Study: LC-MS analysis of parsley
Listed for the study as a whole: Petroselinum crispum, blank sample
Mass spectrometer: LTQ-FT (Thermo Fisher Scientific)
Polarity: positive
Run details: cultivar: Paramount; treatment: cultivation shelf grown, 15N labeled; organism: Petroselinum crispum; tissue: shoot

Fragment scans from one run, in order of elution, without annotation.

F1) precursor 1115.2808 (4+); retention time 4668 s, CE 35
Ion m/z|Height
1048.7504|0.27
1072.1637|0.35
1076.7937|0.33
1083.2437|0.24
1096.6943|0.33
1170.5673|0.27
1214.1450|0.37
1294.5044|0.28
1342.8914|0.24
1372.9867|0.40
1374.1854|0.32
1388.8280|0.37
1392.0369|0.40
1393.0187|0.24
1422.0216|0.51
1431.8468|0.26
1441.3855|1.00
1755.4114|0.35

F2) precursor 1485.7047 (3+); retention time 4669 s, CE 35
Ion m/z|Height
573.5951|0.53
1007.1183|0.27
1455.7786|1.00
1456.7811|0.88
1462.8307|0.90

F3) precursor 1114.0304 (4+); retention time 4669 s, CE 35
Ion m/z|Height
638.4404|0.49
716.5120|0.40
743.7163|0.23
746.5766|0.27
749.6382|1.00
771.5543|0.33
821.9824|0.43
883.1221|0.46
917.3336|0.32
920.6815|0.22
926.3823|0.20
965.4562|0.54
969.3762|0.21
992.2856|0.33
1002.7035|0.64
1060.5227|0.86
1086.6732|0.67
1096.6086|0.19

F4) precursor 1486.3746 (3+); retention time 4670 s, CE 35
Ion m/z|Height
1163.1356|0.15
1355.3036|0.72
1430.9391|0.65
1449.6162|0.41
1467.7903|1.00
1542.0906|0.24
1856.4052|0.38

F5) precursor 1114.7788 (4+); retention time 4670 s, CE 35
Ion m/z|Height
772.7589|0.34
779.2250|0.56
832.6112|0.09
881.5731|0.31
930.9091|0.17
998.5793|0.40
1046.6807|0.38
1057.1207|0.11
1071.9231|0.17
1086.4087|0.09
1096.9806|0.33
1132.4325|0.11
1243.7072|0.55
1255.6252|1.00
1333.2560|0.30
1531.0417|0.23

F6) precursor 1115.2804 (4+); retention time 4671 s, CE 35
Ion m/z|Height
430.4836|0.35
966.4664|0.66
1022.1414|0.58
1066.8647|0.37
1068.6328|0.28
1081.3223|0.86
1126.9260|0.40
1191.6658|0.40
1214.1647|0.68
1251.5670|0.75
1261.8704|0.36
1325.8140|0.62
1326.7222|1.00
1342.6343|0.47
1392.4458|0.45
1441.2776|0.78
1604.2224|0.76
1756.1267|0.37

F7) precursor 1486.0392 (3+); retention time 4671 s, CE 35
Ion m/z|Height
523.9476|0.09
1076.4028|0.11
1080.6454|0.21
1118.4988|0.40
1249.5914|0.22
1253.8658|0.44
1440.1537|1.00
1441.2069|0.50
1467.7074|0.14

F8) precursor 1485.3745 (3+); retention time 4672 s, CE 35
Ion m/z|Height
1345.8655|1.00

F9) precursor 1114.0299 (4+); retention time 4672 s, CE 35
Ion m/z|Height
526.1959|0.19
680.4125|0.13
806.4055|0.08
814.0551|0.13
825.7528|0.26
854.2305|0.17
914.5605|0.15
917.3920|0.12
1027.6763|0.07
1048.6708|0.14
1083.9407|0.06
1091.8922|1.00
1095.7933|0.09

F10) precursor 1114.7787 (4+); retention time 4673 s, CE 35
Ion m/z|Height
473.1827|0.23
702.9549|0.20
760.3403|0.28
761.3658|0.25
782.4028|0.29
980.4977|0.37
1029.0388|0.94
1048.6896|0.34
1057.2019|0.74
1096.5679|0.31
1100.1752|1.00
1238.2725|0.66
1299.3009|0.41
1359.2828|0.62
1753.1842|0.17

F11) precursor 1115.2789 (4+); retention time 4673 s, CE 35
Ion m/z|Height
463.5164|0.24
813.7393|0.34
984.8762|0.56
1081.6353|0.70
1096.9403|0.51
1097.6777|0.52
1192.1649|0.36
1213.7190|0.94
1232.3616|0.41
1259.5714|0.57
1327.1530|0.45
1336.5582|0.35
1424.9653|0.39
1438.9957|1.00
1574.7081|0.50
1634.5050|0.35
1689.4698|0.24
1743.1361|0.50

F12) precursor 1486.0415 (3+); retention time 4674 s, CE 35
Ion m/z|Height
799.3004|0.16
1213.5796|0.16
1225.3647|0.13
1413.6090|0.33
1440.1750|0.70
1465.1193|1.00
1468.0095|0.19
1523.1288|0.07
1828.3256|0.17

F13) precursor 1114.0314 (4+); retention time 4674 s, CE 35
Ion m/z|Height
459.1775|0.21
605.3218|0.17
763.4485|0.40
779.4302|0.19
817.4987|0.24
818.3741|0.25
831.3483|0.16
875.1234|0.62
1007.5604|0.31
1013.5278|0.93
1051.2883|0.21
1075.5345|0.48
1086.7078|0.28
1096.0026|0.22
1096.6694|0.27
1098.0039|1.00
1099.5321|0.93
1244.8694|0.92

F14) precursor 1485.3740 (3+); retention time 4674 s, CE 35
Ion m/z|Height
1195.0635|0.21
1234.5222|0.17
1455.1360|0.34
1456.8080|0.39
1466.4457|1.00
1467.1693|0.20

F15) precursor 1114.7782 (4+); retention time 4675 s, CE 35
Ion m/z|Height
338.3945|0.48
525.8029|0.40
727.3019|0.29
750.2621|0.35
751.2783|0.50
866.5337|0.26
898.5352|0.47
942.5569|0.25
969.6100|1.00
999.8809|0.44
1018.0754|0.72
1054.3574|0.30
1069.7196|0.81
1083.6560|0.34
1086.9170|0.54
1338.5287|0.94
1422.2094|0.28
1589.1915|0.29

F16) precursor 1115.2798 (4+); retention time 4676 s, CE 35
Ion m/z|Height
479.1544|0.40
577.2042|0.25
865.5934|0.27
895.3823|0.29
930.7532|0.26
938.8901|0.35
944.5699|0.34
965.1711|0.65
1066.2363|0.70
1094.6771|0.33
1096.6329|1.00
1097.2611|0.28
1389.3214|0.34
1398.0699|0.35
1440.6226|0.54
1441.5531|0.42
1523.8065|0.39
1828.9978|0.48

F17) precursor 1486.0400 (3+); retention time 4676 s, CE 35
Ion m/z|Height
1006.6041|1.00
1203.7899|0.85
1455.6730|0.23
1457.0127|0.19
1467.7280|0.68

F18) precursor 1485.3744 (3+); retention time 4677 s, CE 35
Ion m/z|Height
966.3079|1.00
1002.5383|0.74
1009.6998|0.65

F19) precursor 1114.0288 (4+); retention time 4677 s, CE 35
Ion m/z|Height
556.0980|0.11
619.3185|0.11
631.4432|0.09
827.5984|0.12
844.0935|0.24
851.3074|0.21
919.9333|0.11
925.7225|0.24
941.4093|0.13
968.4617|0.10
1048.2314|0.06
1068.1692|1.00
1077.5487|0.13
1084.2585|0.16
1093.8433|0.15
1095.3629|0.18
1096.4009|0.59
1121.7568|0.19

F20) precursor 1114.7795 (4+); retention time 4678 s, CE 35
Ion m/z|Height
730.8480|0.37
882.7755|0.19
894.6581|0.38
981.5743|0.13
1025.7341|0.23
1038.6838|0.39
1042.7019|0.75
1067.5693|0.79
1070.4507|0.68
1079.0090|0.37
1084.0375|0.16
1085.4747|0.11
1091.5729|0.54
1095.8231|1.00
1096.5963|0.40
1101.9517|0.30
1102.9592|0.81
1333.9974|0.26

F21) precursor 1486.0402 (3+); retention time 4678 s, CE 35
Ion m/z|Height
1148.5570|0.32
1360.2101|0.24
1381.3789|0.07
1435.3431|0.49
1440.8719|1.00
1457.9974|0.11
1467.8534|0.67
1984.5277|0.38

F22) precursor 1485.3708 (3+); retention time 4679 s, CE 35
Ion m/z|Height
979.3690|0.30
1300.2429|0.48
1438.1678|0.32
1466.5660|1.00
1467.2302|0.69
1468.3011|0.91
1477.2480|0.35
1567.2125|0.18

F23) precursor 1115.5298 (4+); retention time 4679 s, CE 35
Ion m/z|Height
1039.9452|0.48
1044.5938|0.27
1072.2024|0.26
1076.5413|0.97
1081.3652|0.82
1082.2798|0.19
1093.1233|0.23
1170.4146|0.31
1192.1609|0.40
1220.1454|0.20
1282.0413|0.20
1327.2611|0.18
1342.9464|0.21
1391.9834|1.00
1393.3530|0.26
1441.3627|0.57
1754.7782|0.34
1755.7504|0.21

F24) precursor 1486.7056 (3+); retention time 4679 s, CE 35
Ion m/z|Height
1115.5638|0.28
1317.2207|0.31
1340.2117|0.34
1374.0416|0.45
1391.8383|0.33
1421.0929|0.60
1430.4724|0.65
1440.6134|1.00
1458.0126|0.25
1466.9886|0.40
1611.7551|0.26
1647.9854|0.45
1754.6809|0.92
1774.1727|0.27
1807.0392|0.21
1828.2556|0.28
1839.7347|0.29
1871.8484|0.34

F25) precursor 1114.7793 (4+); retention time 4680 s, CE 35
Ion m/z|Height
521.4309|0.38
823.8621|0.38
831.8026|0.33
834.6371|0.80
859.8484|0.26
970.6545|1.00
976.5804|0.37
989.1550|0.55
1021.1652|0.91
1025.8779|0.50
1052.8926|0.34
1084.6940|0.32
1086.6833|0.25
1096.6819|0.93
1339.0116|0.43
1387.1405|0.27
1407.5511|0.44
1637.9233|0.63

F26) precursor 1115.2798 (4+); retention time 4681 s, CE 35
Ion m/z|Height
951.6033|0.14
1021.0734|0.11
1039.8401|0.20
1044.0109|0.12
1063.5203|0.12
1064.9253|0.16
1081.3485|1.00
1089.1560|0.17
1170.6802|0.18
1190.7506|0.12
1226.6624|0.10
1326.4788|0.16
1333.4839|0.19
1365.1667|0.13
1373.8557|0.19
1392.2087|0.15
1441.2572|0.13
1565.1558|0.12

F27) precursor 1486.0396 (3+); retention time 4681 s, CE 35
Ion m/z|Height
1124.8164|0.80
1195.4093|0.27
1440.6740|1.00
1442.0372|0.94
1445.3878|0.60

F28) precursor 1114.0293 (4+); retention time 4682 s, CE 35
Ion m/z|Height
733.5414|0.10
763.7292|0.11
860.4796|0.18
874.7034|0.68
927.9116|0.20
932.7102|0.40
972.7678|1.00
1070.0361|0.11
1095.7428|0.73
1313.3840|0.28

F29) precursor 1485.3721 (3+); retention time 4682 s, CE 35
Ion m/z|Height
1016.7343|0.52
1107.7418|0.69
1461.4625|0.46
1466.7787|1.00

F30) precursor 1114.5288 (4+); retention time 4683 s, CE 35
Ion m/z|Height
460.2996|0.10
532.4872|0.38
687.6089|0.16
707.8085|0.20
769.5773|0.23
783.1864|0.14
855.1774|0.17
881.5658|1.00
901.8054|0.12
951.6248|0.19
1020.1755|0.33
1031.6677|0.38
1038.3569|0.86
1086.7561|0.57
1095.6897|0.40
1104.8773|0.57
1105.7999|0.48
1409.8763|0.24

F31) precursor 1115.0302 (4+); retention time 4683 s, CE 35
Ion m/z|Height
542.4180|0.19
705.6854|0.09
764.3408|0.10
777.4902|0.06
885.4712|0.05
901.0477|0.06
1000.7964|0.28
1018.1597|0.21
1035.9961|0.22
1061.3319|0.49
1080.5540|1.00
1084.6230|0.48
1096.9520|0.18
1191.6127|0.32
1326.6901|0.25
1395.2316|0.28
1399.7770|0.16
1462.6959|0.05

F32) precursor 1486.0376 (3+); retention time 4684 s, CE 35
Ion m/z|Height
1175.9421|1.00
1503.6119|0.74

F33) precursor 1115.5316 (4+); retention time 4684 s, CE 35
Ion m/z|Height
711.3851|0.24
796.0870|0.32
1072.3425|0.38
1081.4117|0.78
1093.1803|0.26
1097.0688|0.28
1219.9727|0.32
1227.0527|0.28
1249.6033|0.35
1282.6918|0.24
1321.3546|0.31
1327.2040|0.38
1386.1954|0.25
1392.1627|0.31
1441.6707|1.00
1554.9384|0.23
1755.4293|0.46
1829.8090|0.25

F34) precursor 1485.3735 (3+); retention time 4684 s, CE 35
Ion m/z|Height
889.9077|0.54
1326.5663|1.00
1374.9900|0.24
1457.4351|0.28
1466.9354|0.58
1467.7169|0.18

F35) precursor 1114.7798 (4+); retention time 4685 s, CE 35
Ion m/z|Height
703.2218|0.38
748.3721|0.27
762.3911|0.16
774.3856|0.53
804.4559|0.15
901.1993|0.53
908.2328|0.33
998.9025|0.46
1039.8173|0.28
1057.3241|0.42
1068.3210|0.19
1078.7209|0.22
1089.3428|1.00
1096.8733|0.47
1097.7529|0.89
1279.3987|0.35
1407.2677|0.48

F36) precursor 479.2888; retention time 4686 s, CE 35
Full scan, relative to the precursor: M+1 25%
Ion m/z|Height
337.3112|1.00
461.2287|0.04

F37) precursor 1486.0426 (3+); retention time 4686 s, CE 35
Ion m/z|Height
686.4152|0.85
1261.1995|1.00
1700.3954|0.78

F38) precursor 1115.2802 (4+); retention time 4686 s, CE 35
Ion m/z|Height
1076.8457|0.41
1078.8527|0.31
1082.3008|0.82
1097.7257|0.40
1099.3970|0.40
1118.7222|0.30
1126.9635|0.76
1164.7646|0.67
1276.2871|0.30
1281.8351|1.00
1333.3595|0.62
1343.2726|0.30
1373.8823|0.52
1391.7064|0.32
1431.7046|0.37
1505.1721|0.29
1595.9639|0.30
1992.1942|0.29

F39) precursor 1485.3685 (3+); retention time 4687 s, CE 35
Ion m/z|Height
778.6204|0.91
1053.4844|0.22
1161.8027|0.24
1250.7822|0.51
1344.7216|1.00
1457.1273|0.62

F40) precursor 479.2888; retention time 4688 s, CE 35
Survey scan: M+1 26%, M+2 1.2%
Ion m/z|Height
337.3037|1.00

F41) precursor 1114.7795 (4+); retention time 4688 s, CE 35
Ion m/z|Height
486.9444|0.18
642.3210|0.16
648.5979|0.31
665.3339|0.35
756.3184|0.10
761.0432|0.32
789.9415|0.13
862.5375|0.31
913.7516|0.13
980.5436|0.14
1067.9800|0.37
1090.4329|1.00
1340.3107|0.40

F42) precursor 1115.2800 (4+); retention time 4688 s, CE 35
Ion m/z|Height
533.1972|0.41
637.5549|0.26
803.5344|0.64
835.8107|0.21
889.6245|0.28
1000.6254|0.26
1057.3474|0.24
1076.5522|1.00
1081.8076|0.29
1097.9285|0.71
1170.2080|0.57
1191.6442|0.35
1386.6566|0.20
1435.0923|0.47
1554.9727|0.20
1602.7360|0.58
1755.1370|0.77
1756.1521|0.39

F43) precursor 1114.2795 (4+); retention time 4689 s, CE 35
Ion m/z|Height
389.1237|0.17
443.3402|0.38
479.3625|0.20
514.1572|0.71
591.6350|0.31
605.1254|0.18
627.9252|0.24
811.7646|0.41
852.1436|0.13
898.5874|0.42
914.2540|0.33
951.5682|0.25
981.7257|0.40
1249.8176|0.54
1316.9056|0.40
1378.1417|1.00
1607.5504|0.21
1624.5048|0.19

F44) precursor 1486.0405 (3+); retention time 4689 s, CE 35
Ion m/z|Height
961.7446|1.00
1386.5571|0.74
1468.3466|0.90

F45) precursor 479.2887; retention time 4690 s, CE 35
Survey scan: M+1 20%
Ion m/z|Height
337.3225|1.00

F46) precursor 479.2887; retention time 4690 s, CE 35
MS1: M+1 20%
Ion m/z|Height
337.3729|1.00
338.3443|0.42
461.2622|0.05

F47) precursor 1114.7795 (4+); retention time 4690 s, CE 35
Ion m/z|Height
540.8197|0.14
575.0031|0.18
737.2880|0.20
763.2266|0.37
834.3411|0.25
932.3333|0.24
952.5570|0.69
999.1786|0.17
1033.3977|0.20
1058.1311|0.79
1068.0469|0.14
1082.1143|0.15
1095.3140|0.32
1164.1309|0.28
1386.7035|0.12
1391.1005|1.00
1525.4070|0.21
1745.1493|0.57

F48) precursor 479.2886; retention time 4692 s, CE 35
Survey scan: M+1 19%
Ion m/z|Height
337.3087|1.00

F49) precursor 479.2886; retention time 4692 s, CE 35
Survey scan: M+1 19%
Ion m/z|Height
337.3486|1.00
338.3598|0.30
461.2933|0.05

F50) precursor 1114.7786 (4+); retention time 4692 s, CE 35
Ion m/z|Height
501.3071|0.24
535.6917|0.29
610.4606|0.16
621.4744|0.12
744.6451|0.25
804.5013|0.14
812.4159|0.55
851.0889|0.11
944.5806|0.25
1042.8586|0.11
1052.7000|0.80
1071.9771|0.18
1075.9203|0.77
1096.8452|0.36
1116.4174|0.12
1407.9528|1.00
1647.6476|0.55
1949.3220|0.12

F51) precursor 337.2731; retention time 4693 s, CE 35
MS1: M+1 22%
Ion m/z|Height
104.9867|0.27
106.9822|0.29
109.0571|0.48
119.0993|0.36
121.0095|0.67
123.0508|0.36
133.0345|0.56
135.0613|0.40
137.0829|0.25
147.0680|0.40
149.0908|0.35
161.1442|0.59
163.0179|0.34
175.1320|0.56
189.0831|0.27
245.2861|0.59
263.2885|1.00
319.3376|0.31

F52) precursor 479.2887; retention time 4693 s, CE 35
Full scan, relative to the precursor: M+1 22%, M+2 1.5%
Ion m/z|Height
337.2975|1.00

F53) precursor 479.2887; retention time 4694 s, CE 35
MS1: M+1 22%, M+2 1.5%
Ion m/z|Height
337.3259|1.00
338.3092|0.54

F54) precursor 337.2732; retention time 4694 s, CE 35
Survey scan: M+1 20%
Ion m/z|Height
105.0068|0.30
107.0616|0.48
108.9734|0.44
119.0141|0.35
121.0791|0.65
123.0880|0.43
133.0680|0.66
135.0346|0.58
137.0137|0.24
146.9929|0.60
149.0407|0.57
161.0616|0.53
163.1353|0.41
175.0704|0.54
189.1646|0.32
245.3087|0.80
263.2086|1.00
319.1872|0.37

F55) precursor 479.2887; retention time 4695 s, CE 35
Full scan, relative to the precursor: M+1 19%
Ion m/z|Height
337.2836|1.00

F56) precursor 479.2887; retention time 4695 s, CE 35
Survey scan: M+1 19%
Ion m/z|Height
337.3155|1.00
338.3478|0.30
461.2983|0.05

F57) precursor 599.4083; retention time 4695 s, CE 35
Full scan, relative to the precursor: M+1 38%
Ion m/z|Height
203.2310|0.12
211.0805|0.05
221.0782|1.00
247.1887|0.06
281.3150|0.06
287.2475|0.06
299.2413|0.13
365.3737|0.09
373.3273|0.07
391.3473|0.32
419.3575|0.13
425.2979|0.05
427.4459|0.20
453.2617|0.05
507.4470|0.49
543.5295|0.06
563.5921|0.06
581.4930|0.56

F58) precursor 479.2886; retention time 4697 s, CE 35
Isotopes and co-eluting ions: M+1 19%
Ion m/z|Height
337.2891|1.00

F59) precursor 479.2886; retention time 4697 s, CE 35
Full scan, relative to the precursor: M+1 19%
Ion m/z|Height
337.3679|1.00
338.3466|0.22
461.2637|0.05

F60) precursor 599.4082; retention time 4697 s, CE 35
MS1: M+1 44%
Ion m/z|Height
183.1504|0.05
203.0777|0.12
207.1577|0.07
221.0995|1.00
247.1785|0.08
287.3597|0.06
299.2972|0.12
365.3835|0.07
373.3502|0.06
391.2866|0.33
419.3261|0.12
427.4227|0.20
441.3424|0.05
453.4337|0.05
507.5215|0.40
543.4750|0.05
563.6432|0.07
581.4319|0.41

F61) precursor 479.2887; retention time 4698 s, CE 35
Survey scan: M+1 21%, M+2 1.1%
Ion m/z|Height
337.2923|1.00

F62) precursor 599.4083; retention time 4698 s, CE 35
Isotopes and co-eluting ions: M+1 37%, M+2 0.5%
Ion m/z|Height
203.0855|0.13
207.0469|0.09
209.1473|0.07
221.1603|1.00
247.1384|0.08
287.2142|0.08
299.3608|0.13
365.3395|0.08
373.3312|0.05
391.3150|0.40
401.4405|0.05
419.4045|0.14
427.4425|0.21
441.4889|0.06
507.3521|0.40
525.4448|0.06
563.5088|0.08
581.5451|0.45

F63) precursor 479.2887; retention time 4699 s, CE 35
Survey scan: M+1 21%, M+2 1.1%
Ion m/z|Height
337.3111|1.00
338.3211|0.51
461.2561|0.04

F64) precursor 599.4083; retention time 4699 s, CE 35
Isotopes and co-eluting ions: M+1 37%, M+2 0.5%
Ion m/z|Height
203.1818|0.14
209.1773|0.07
211.1323|0.07
221.1086|1.00
222.0994|0.12
247.2284|0.09
299.2128|0.15
365.4072|0.06
373.3162|0.06
391.3209|0.35
392.3881|0.06
419.3236|0.15
507.3749|0.38
508.4681|0.12
543.3854|0.06
563.5486|0.08
581.4859|0.39
582.4771|0.12

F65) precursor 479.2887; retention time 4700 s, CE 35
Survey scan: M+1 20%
Ion m/z|Height
337.3021|1.00

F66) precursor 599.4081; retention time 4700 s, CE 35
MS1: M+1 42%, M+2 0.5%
Ion m/z|Height
203.0831|0.15
207.0673|0.07
209.1476|0.06
211.0949|0.07
221.1452|1.00
247.2279|0.12
263.2110|0.05
281.2603|0.06
287.2713|0.05
299.2709|0.15
365.2901|0.08
391.4223|0.35
401.4907|0.07
419.2477|0.14
427.3599|0.22
507.4812|0.34
563.5175|0.09
581.5168|0.38

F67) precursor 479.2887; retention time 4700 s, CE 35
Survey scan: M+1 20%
Ion m/z|Height
337.3314|1.00
338.3331|0.42
461.3014|0.05

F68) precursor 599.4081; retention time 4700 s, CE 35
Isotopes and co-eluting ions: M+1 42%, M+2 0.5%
Ion m/z|Height
203.1703|0.09
211.1274|0.07
221.1268|1.00
222.2354|0.11
247.1101|0.09
299.2732|0.14
365.3277|0.07
391.3040|0.33
392.4802|0.08
419.4360|0.15
427.3359|0.21
441.3885|0.06
507.4019|0.31
508.4324|0.11
525.4895|0.06
563.4841|0.06
581.4885|0.33
582.5857|0.14

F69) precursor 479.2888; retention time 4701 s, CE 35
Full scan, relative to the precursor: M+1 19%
Ion m/z|Height
337.3202|1.00

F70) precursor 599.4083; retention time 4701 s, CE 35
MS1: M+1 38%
Ion m/z|Height
181.1016|0.04
203.2006|0.11
207.2284|0.05
211.2424|0.05
221.1297|1.00
247.1571|0.08
287.3228|0.05
299.2731|0.14
363.3140|0.05
365.4307|0.07
373.2838|0.06
391.4058|0.30
419.3611|0.13
427.3789|0.19
453.4074|0.06
507.3712|0.36
563.4901|0.07
581.5459|0.32

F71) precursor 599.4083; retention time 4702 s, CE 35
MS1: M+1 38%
Ion m/z|Height
203.1947|0.10
207.1539|0.08
211.2578|0.05
221.1162|1.00
222.1370|0.09
247.2523|0.07
299.3244|0.12
373.3651|0.07
391.3016|0.33
392.3476|0.08
419.5000|0.13
427.3794|0.15
441.4241|0.08
507.3895|0.38
508.5126|0.07
563.4373|0.06
581.4654|0.39
582.5494|0.15

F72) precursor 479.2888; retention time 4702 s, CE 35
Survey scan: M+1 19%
Ion m/z|Height
337.3344|1.00
338.3327|0.56

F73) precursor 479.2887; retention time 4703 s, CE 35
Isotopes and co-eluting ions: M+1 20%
Ion m/z|Height
337.2960|1.00

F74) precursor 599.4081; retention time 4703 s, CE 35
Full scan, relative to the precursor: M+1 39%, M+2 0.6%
Ion m/z|Height
183.1058|0.05
203.1639|0.13
207.0963|0.07
211.1257|0.06
221.1686|1.00
247.0683|0.11
299.3063|0.18
327.3254|0.06
365.3152|0.08
373.3660|0.06
391.3552|0.37
401.1536|0.06
419.2867|0.09
427.3453|0.22
453.4068|0.06
507.4240|0.38
563.5298|0.07
581.4949|0.37
